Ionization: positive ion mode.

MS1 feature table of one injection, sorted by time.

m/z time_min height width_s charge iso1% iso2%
135.946 18.90 2.3e1 7 - - -
195.919 18.91 6.1e0 3 - - -
139.966 18.92 1.9e1 3 - - -
100.933 18.92 1.0e1 13 - - -
157.042 18.92 3.0e0 4 - - -
246.866 18.92 1.4e1 6 - - -
107.955 18.92 1.1e1 2 - - -
186.958 18.93 2.5e1 5 - - -
124.963 18.93 3.0e0 3 - - -
111.974 18.94 7.1e0 4 - - -
102.017 18.95 3.0e0 4 - - -
136.950 18.95 3.0e0 5 - - -
130.968 18.97 3.2e1 10 - - -
186.963 18.97 2.7e1 11 - - -
111.029 18.97 5.1e0 4 - - -
257.857 18.97 2.0e0 4 - - -
193.923 18.98 6.1e0 4 - - -
117.939 18.98 3.3e1 11 - - -
149.958 19.00 8.1e0 3 - - -
263.866 19.01 1.8e1 4 - - -
107.951 19.03 2.0e1 7 - - -
147.961 19.03 3.0e0 4 - - -
146.942 19.05 1.6e1 12 - - -
281.064 19.05 6.1e0 7 - - -
140.994 19.06 7.1e0 3 - - -
124.954 19.08 4.1e0 4 - - -
156.971 19.09 6.1e0 4 - - -
101.971 19.09 5.1e0 4 - - -
130.010 19.09 3.0e0 4 - - -
291.855 19.10 3.0e0 4 - - -
163.944 19.11 1.3e1 4 - - -
139.970 19.12 2.6e1 5 - - -
137.957 19.14 3.0e0 4 - - -
130.971 19.14 3.0e1 8 - - -
159.976 19.14 1.0e1 5 - - -
186.962 19.15 3.0e1 4 - - -
102.017 19.15 3.6e0 7 - - -
193.926 19.16 5.1e0 5 - - -
100.936 19.17 1.3e1 3 - - -
114.963 19.17 9.1e0 7 - - -
128.034 19.18 6.1e0 6 - - -
149.957 19.19 4.1e0 4 - - -
262.872 19.20 7.1e0 3 - - -
154.969 19.20 7.1e0 3 - - -
100.933 19.23 8.1e0 4 - - -
182.964 19.23 6.1e0 4 - - -
186.961 19.25 2.6e1 4 - - -
106.996 19.27 8.1e0 5 - - -
101.937 19.27 3.0e0 5 - - -
159.968 19.29 9.1e0 7 - - -
102.090 19.30 4.2e0 5 - - -
129.039 19.31 3.0e0 6 - - -
118.947 19.31 3.0e1 7 - - -
163.944 19.31 1.5e1 5 - - -
139.027 19.33 6.1e0 3 - - -
149.031 19.34 4.1e0 6 - - -
115.985 19.34 2.0e0 5 - - -
130.015 19.36 5.1e0 5 - - -
260.873 19.36 4.1e0 3 - - -
114.968 19.38 1.4e1 7 - - -
116.952 19.38 3.0e0 4 - - -
128.032 19.40 6.1e0 5 - - -
115.939 19.40 4.1e0 4 - - -
107.954 19.42 1.2e1 10 - - -
179.072 19.42 4.1e0 3 - - -
156.974 19.43 6.9e0 6 - - -
281.046 19.45 4.1e0 2 - - -
145.933 19.46 2.3e1 4 - - -
103.966 19.46 3.0e0 3 - - -
